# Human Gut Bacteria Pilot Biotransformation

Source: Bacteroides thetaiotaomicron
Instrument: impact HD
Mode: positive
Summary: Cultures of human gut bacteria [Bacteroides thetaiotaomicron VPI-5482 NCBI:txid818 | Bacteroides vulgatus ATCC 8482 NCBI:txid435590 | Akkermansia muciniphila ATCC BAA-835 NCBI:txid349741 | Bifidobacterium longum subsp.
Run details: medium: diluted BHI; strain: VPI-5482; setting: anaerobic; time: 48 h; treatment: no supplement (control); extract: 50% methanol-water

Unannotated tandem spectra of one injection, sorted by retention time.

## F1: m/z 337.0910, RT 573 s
Peak m/z | norm. int.
----- | -----
98.9271 | 8
104.9464 | 100
118.9238 | 5
152.9332 | 11
159.9404 | 7
172.9264 | 5
172.9450 | 12
186.9664 | 15
228.8680 | 10
232.8646 | 6
233.8744 | 7
235.8679 | 8
244.8835 | 12
246.8843 | 26
248.8816 | 12
252.8687 | 10
253.8823 | 18
255.8756 | 7
256.9436 | 5
261.8696 | 13
266.8939 | 6
270.8847 | 15
271.8885 | 6
273.8892 | 8
274.8740 | 7
274.9516 | 12
288.8979 | 47
290.8920 | 12
291.8993 | 7
292.8890 | 5
292.9692 | 10
303.8835 | 9
304.8907 | 5
306.9092 | 8
308.9102 | 8
337.0888 | 17

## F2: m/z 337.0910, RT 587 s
Peak m/z | norm. int.
----- | -----
98.9286 | 62
101.9036 | 26
116.9438 | 28
119.9174 | 8
134.9576 | 17
137.9337 | 4
152.9716 | 14
172.9111 | 8
176.9033 | 8
179.9330 | 27
180.9500 | 4
190.9221 | 4
194.9145 | 5
194.9698 | 8
196.9397 | 4
197.9449 | 53
212.9337 | 4
215.9591 | 40
216.9257 | 9
216.9603 | 5
217.9583 | 4
230.9443 | 7
232.9389 | 5
234.9366 | 15
244.1412 | 5
250.9504 | 8
252.9491 | 38
256.9440 | 29
257.9543 | 5
274.9568 | 53
275.9606 | 5
276.9234 | 5
292.9678 | 100
293.9688 | 6
296.9643 | 6
337.0913 | 12

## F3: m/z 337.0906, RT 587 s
Peak m/z | norm. int.
----- | -----
98.9286 | 54
99.9323 | 5
101.9036 | 27
110.0257 | 8
116.9433 | 34
119.9209 | 8
134.9587 | 14
137.9326 | 7
152.9719 | 11
155.9475 | 9
176.9029 | 5
179.9332 | 35
182.9247 | 10
194.9159 | 9
194.9763 | 5
197.9463 | 74
198.9561 | 7
199.9453 | 6
200.9319 | 5
210.9392 | 5
214.9289 | 6
214.9966 | 6
215.9595 | 67
216.9235 | 9
217.9548 | 5
232.9372 | 5
234.9339 | 15
238.9324 | 4
250.9538 | 9
252.9486 | 23
256.9429 | 42
274.9552 | 51
275.9630 | 7
292.9683 | 100
294.9369 | 6
337.0906 | 25

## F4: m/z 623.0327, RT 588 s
Peak m/z | norm. int.
----- | -----
287.9269 | 4
289.9233 | 4
331.9380 | 7
351.9455 | 7
393.9609 | 15
395.9566 | 4
413.9672 | 10
415.9648 | 9
455.9799 | 12
457.9742 | 6
475.9868 | 15
477.9834 | 29
540.0030 | 75
541.0081 | 7
558.0140 | 27
623.0322 | 100

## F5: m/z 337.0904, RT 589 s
Peak m/z | norm. int.
----- | -----
98.9283 | 61
101.9039 | 35
110.0270 | 7
116.9442 | 58
119.9182 | 22
134.9567 | 23
137.9355 | 7
150.9142 | 6
154.9009 | 5
176.9098 | 6
179.9323 | 24
180.9352 | 5
181.9328 | 6
186.8984 | 6
188.8956 | 6
190.9233 | 6
194.9707 | 9
197.9453 | 75
199.9426 | 6
200.9339 | 9
212.9294 | 6
215.9576 | 80
216.9242 | 11
230.9438 | 5
232.9367 | 7
234.9365 | 12
250.9523 | 15
252.9493 | 16
256.9428 | 29
257.9524 | 9
270.9601 | 5
274.9562 | 62
275.9662 | 7
278.9519 | 5
292.9664 | 100
337.0912 | 31

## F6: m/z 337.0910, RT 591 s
Peak m/z | norm. int.
----- | -----
98.9282 | 60
99.9317 | 5
101.9044 | 51
116.9444 | 28
119.9193 | 20
120.0354 | 5
120.8977 | 5
134.9579 | 16
137.9335 | 8
164.9058 | 5
172.9122 | 6
178.9711 | 5
179.9318 | 47
180.9462 | 8
182.9204 | 7
194.9139 | 11
194.9686 | 10
197.9456 | 76
198.9474 | 18
214.9284 | 7
215.9583 | 87
216.9205 | 10
216.9543 | 5
217.9509 | 6
218.9478 | 5
232.9407 | 8
234.9382 | 13
250.9535 | 15
252.9488 | 8
256.9424 | 24
257.9531 | 6
274.9549 | 56
292.9679 | 100
293.9659 | 9
310.9741 | 8
337.0897 | 25

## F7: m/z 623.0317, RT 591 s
Peak m/z | norm. int.
----- | -----
289.9252 | 4
291.9222 | 4
331.9400 | 8
351.9460 | 6
353.9386 | 4
393.9603 | 15
413.9666 | 11
415.9625 | 11
455.9799 | 12
457.9767 | 4
475.9882 | 16
477.9842 | 31
540.0038 | 75
541.0066 | 10
558.0135 | 26
623.0311 | 100

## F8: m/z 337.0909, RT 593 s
Peak m/z | norm. int.
----- | -----
98.9290 | 53
99.9330 | 9
101.9044 | 68
104.9462 | 7
110.0266 | 7
116.9422 | 50
119.9186 | 29
134.9581 | 18
137.9327 | 21
152.9723 | 14
155.9474 | 8
176.9630 | 8
179.9330 | 45
186.9000 | 7
194.9720 | 16
197.9456 | 100
208.9409 | 8
210.9397 | 12
215.9584 | 97
216.8923 | 7
216.9267 | 10
216.9574 | 9
218.9496 | 13
234.9372 | 11
250.8743 | 7
250.9547 | 12
252.9478 | 15
256.9451 | 22
257.9588 | 11
270.9610 | 8
274.9551 | 72
276.9273 | 8
292.9677 | 84
293.9700 | 16
330.9120 | 7
337.0910 | 54

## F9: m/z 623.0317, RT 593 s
Peak m/z | norm. int.
----- | -----
287.9289 | 4
289.9229 | 5
331.9406 | 6
351.9457 | 4
353.9436 | 4
393.9597 | 14
413.9653 | 10
415.9626 | 11
455.9800 | 14
457.9754 | 5
475.9888 | 18
477.9843 | 30
478.9839 | 4
540.0026 | 80
541.0053 | 8
558.0139 | 31
623.0325 | 100

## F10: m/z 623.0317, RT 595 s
Peak m/z | norm. int.
----- | -----
289.9250 | 5
331.9388 | 8
351.9469 | 6
353.9424 | 4
393.9598 | 17
413.9692 | 9
415.9641 | 12
455.9796 | 16
457.9758 | 7
475.9875 | 20
477.9822 | 32
540.0029 | 80
541.0066 | 10
558.0141 | 29
559.0187 | 4
623.0317 | 100
